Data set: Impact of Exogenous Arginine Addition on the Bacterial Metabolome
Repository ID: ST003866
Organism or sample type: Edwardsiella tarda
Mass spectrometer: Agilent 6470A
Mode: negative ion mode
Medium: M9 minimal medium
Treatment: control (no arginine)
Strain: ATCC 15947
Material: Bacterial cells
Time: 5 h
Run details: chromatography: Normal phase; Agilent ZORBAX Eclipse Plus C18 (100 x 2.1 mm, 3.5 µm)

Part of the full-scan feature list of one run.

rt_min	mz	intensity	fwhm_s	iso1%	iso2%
1.47	176.933	1.3e6	4	-	-
1.47	201.870	1.3e6	4	-	-
1.47	365.861	1.2e6	5	-	-
1.47	245.855	1.2e6	4	-	-
1.47	132.966	1.0e6	5	-	-
1.47	204.943	9.7e5	4	-	-
1.47	287.919	8.0e5	5	-	-
1.47	217.935	7.8e5	4	-	-
1.47	349.867	7.7e5	4	-	-
1.47	367.861	7.2e5	5	-	-
1.47	394.863	6.6e5	3	-	-
1.47	211.899	6.3e5	4	-	-
1.47	214.926	6.1e5	4	-	-
1.47	175.940	6.0e5	5	-	-
1.49	199.873	2.0e6	4	-	-
1.49	542.069	1.3e6	10	16	-
1.49	237.930	9.4e5	95	-	-
1.49	112.998	9.4e5	72	-	-
1.51	116.034	7.0e5	302	-	-
1.55	130.943	1.8e6	19	-	-
1.55	240.910	6.2e5	21	-	-
1.59	221.946	3.8e6	102	5	-
1.59	183.912	1.1e6	236	-	-
1.60	261.851	4.1e6	120	-	-
1.60	257.913	2.0e6	229	-	-
1.60	189.869	1.0e6	27	-	-
1.60	211.917	6.6e5	66	-	-
1.60	181.896	6.2e5	217	-	-
1.60	262.851	5.6e5	101	-	-
1.61	114.933	3.8e6	197	-	-
1.61	145.930	1.2e6	138	10	-
1.61	311.833	7.8e5	89	-	-
1.62	163.896	3.0e6	29	-	-
1.64	304.947	1.1e6	9	-	-
1.64	113.925	6.3e5	26	-	-
1.64	150.041	5.7e5	9	-	-
1.65	100.932	2.4e6	157	-	-
1.65	116.920	1.7e6	21	9	-
1.65	132.922	2.8e6	220	-	-
1.65	187.873	1.3e6	27	-	-
1.65	165.893	1.0e6	30	-	-
1.65	174.925	7.6e5	23	-	-
1.65	118.931	5.6e5	154	-	-
1.67	356.830	1.3e6	132	-	-
1.68	134.893	3.5e6	35	-	-
1.68	145.922	6.9e5	209	-	-
1.69	116.904	8.8e5	17	-	-
1.71	136.890	1.1e6	34	-	-
1.71	378.778	6.5e5	78	-	-
1.74	113.988	5.7e6	2	-	-
1.74	113.005	1.5e6	2	-	-
1.75	239.902	3.6e6	236	-	-
1.75	112.980	2.8e6	2	-	-
1.76	197.962	9.9e5	7	-	-
1.77	212.910	2.4e6	7	-	-
1.77	241.913	2.3e6	9	-	-
1.77	213.918	1.8e6	8	-	-
1.77	285.852	1.4e6	8	-	-
1.77	210.883	9.8e5	8	-	-
1.77	257.857	9.4e5	11	-	-
1.77	255.860	9.4e5	8	-	-
1.77	259.855	5.9e5	83	-	-
1.78	231.884	1.7e6	10	-	-
1.78	309.900	1.5e6	5	12	-
1.78	275.824	1.1e6	13	-	-
1.78	265.889	1.0e6	8	-	-
1.78	293.884	8.0e5	8	-	-
1.78	333.877	5.9e5	4	-	-
1.78	154.973	5.5e5	21	-	-
1.79	248.960	5.3e6	7	5	-
1.79	226.978	3.2e6	5	5	-
1.79	283.855	2.1e6	9	-	-
1.79	275.918	1.6e6	58	-	-
1.79	212.881	6.4e5	8	-	-
1.80	273.827	1.3e6	13	-	-
1.80	113.344	8.5e5	7	-	-
1.80	112.627	8.4e5	5	-	-
1.80	158.990	8.3e5	8	-	-
1.81	112.962	3.9e6	4	-	-
1.84	371.900	6.3e5	199	-	-
1.85	112.989	4.1e6	4	-	-
1.85	113.007	2.2e6	5	-	-
1.86	112.963	2.1e6	8	-	-
1.88	285.908	4.7e6	237	-	-
1.88	198.935	8.9e5	196	-	-
1.89	112.961	1.3e6	3	-	-
1.91	197.807	3.6e6	25	-	-
1.91	116.933	7.7e5	14	-	-
1.92	195.810	3.0e6	25	-	-
1.94	199.804	1.7e6	25	-	-
1.96	283.929	5.8e5	6	-	-
1.96	233.946	2.6e6	6	-	-
1.96	157.010	2.2e6	6	-	-
1.96	116.920	1.0e6	7	-	-
1.96	188.948	8.1e5	7	-	-
1.96	218.981	6.5e5	6	-	-
1.99	135.030	1.3e6	5	-	-
2.13	116.905	7.1e5	18	-	-
2.19	116.950	7.2e5	4	-	-
2.19	155.864	5.6e5	177	-	-
2.21	265.048	2.3e6	8	12	-
2.21	116.920	1.4e6	42	-	-
2.22	128.034	4.4e6	9	6	-
2.23	116.904	6.8e5	14	-	-
2.26	112.989	6.5e5	19	-	-
2.38	116.951	6.4e5	4	-	-
2.40	140.985	9.8e5	203	-	-
2.56	116.951	6.3e5	5	-	-
2.57	126.904	5.7e5	7	-	-
2.63	117.018	2.9e6	8	4	-
2.63	116.904	6.2e5	9	-	-
2.69	116.921	1.2e6	2	-	-
2.76	116.950	6.1e5	7	-	-
2.86	208.934	5.9e5	46	-	-
2.96	116.920	1.4e6	6	-	-
3.10	116.904	5.7e5	19	-	-
3.17	141.018	6.7e5	121	-	-
3.42	282.084	1.0e6	11	12	-
3.42	267.072	6.9e5	18	-	-
3.51	116.925	1.2e6	3	-	-
3.68	261.892	5.6e5	16	-	-
3.73	116.920	1.2e6	31	-	-
4.10	105.018	3.6e6	106	-	-
4.14	257.819	1.5e6	157	-	-
4.14	153.867	9.2e5	179	-	-
4.17	135.029	9.4e5	90	-	-
4.18	116.920	1.1e6	12	-	-
4.21	259.816	5.7e5	156	-	-
4.25	255.822	1.6e6	156	-	-
4.65	112.998	8.7e5	207	-	-
4.69	141.018	5.8e5	5	-	-
4.76	127.014	5.0e6	267	-	-
4.76	102.956	1.5e6	172	-	-
4.76	242.943	1.4e6	40	-	-
4.77	131.034	1.5e6	8	6	-
4.77	164.926	1.3e6	202	-	-
4.77	129.974	5.9e5	15	-	-
4.79	112.986	1.8e6	3	-	-
4.79	126.030	1.6e6	374	-	-
4.79	104.953	6.2e5	59	-	-
4.80	248.960	9.7e5	24	-	-
4.80	718.281	7.0e5	6	38	-
4.80	586.600	5.9e5	5	49	-
4.81	560.144	4.8e6	6	45	-
4.81	817.731	2.4e6	6	67	-
4.81	571.134	7.8e5	5	38	-
4.82	736.704	2.5e6	5	61	-
4.82	458.077	7.6e5	6	30	-
4.82	438.565	7.2e5	5	35	-
4.82	628.594	7.0e5	4	47	-
4.83	450.079	1.9e6	4	34	-
4.83	461.593	1.6e6	4	39	-
4.83	484.596	7.5e5	4	43	-
4.84	655.677	1.3e6	5	49	-
4.84	606.654	6.7e5	4	39	-
4.84	1091.296	5.9e5	5	90	-
4.84	622.120	5.8e5	5	58	-
4.85	595.663	5.5e6	5	46	-
4.85	1191.845	4.3e6	4	97	-
4.85	929.241	1.4e6	5	88	-
4.85	501.587	1.1e6	4	35	-
4.85	1010.269	1.0e6	6	84	-
4.85	572.114	7.4e5	5	-	-
4.85	848.213	5.6e5	5	68	-
4.86	516.157	2.1e6	4	23	-
4.86	620.596	1.8e6	4	46	-
4.86	1272.871	1.6e6	4	93	-
4.86	595.142	1.4e6	4	-	-
4.86	1384.384	1.1e6	4	110	-
4.86	1121.810	9.7e5	4	91	-
4.86	1202.835	6.1e5	4	114	-
4.88	1161.360	4.2e6	3	104	-
4.88	1303.357	2.1e6	4	110	-
4.88	1040.784	1.4e6	4	90	-
4.88	1033.299	9.7e5	4	75	-
4.88	824.213	5.7e5	6	59	-
4.88	767.217	3.7e6	5	63	-
4.88	1141.303	3.5e6	5	96	-
4.88	1222.330	3.3e6	4	84	-
4.88	878.729	2.4e6	5	78	-
4.88	707.195	2.2e6	5	61	-
4.88	782.682	2.2e6	5	91	-
4.88	959.756	1.9e6	5	81	-
4.88	785.206	1.8e6	5	72	-
4.88	797.702	1.2e6	5	125	-
4.88	102.032	9.3e5	4	-	-
4.88	863.709	8.0e5	5	94	-
4.88	866.232	7.4e5	4	75	-
4.88	756.792	6.0e5	3	-	-
4.88	1403.905	5.8e5	5	138	-
4.90	1060.277	3.1e6	5	84	-
4.90	871.246	3.0e6	5	76	-
4.90	952.273	1.4e6	4	89	-
4.90	1322.879	1.2e6	5	115	-
4.90	189.057	1.2e6	5	-	-
4.90	189.182	7.7e5	5	-	-
4.90	102.087	7.5e5	4	-	-
4.91	732.260	3.4e6	4	43	10
4.91	979.249	2.8e6	4	74	-
4.91	626.169	1.8e6	5	48	-
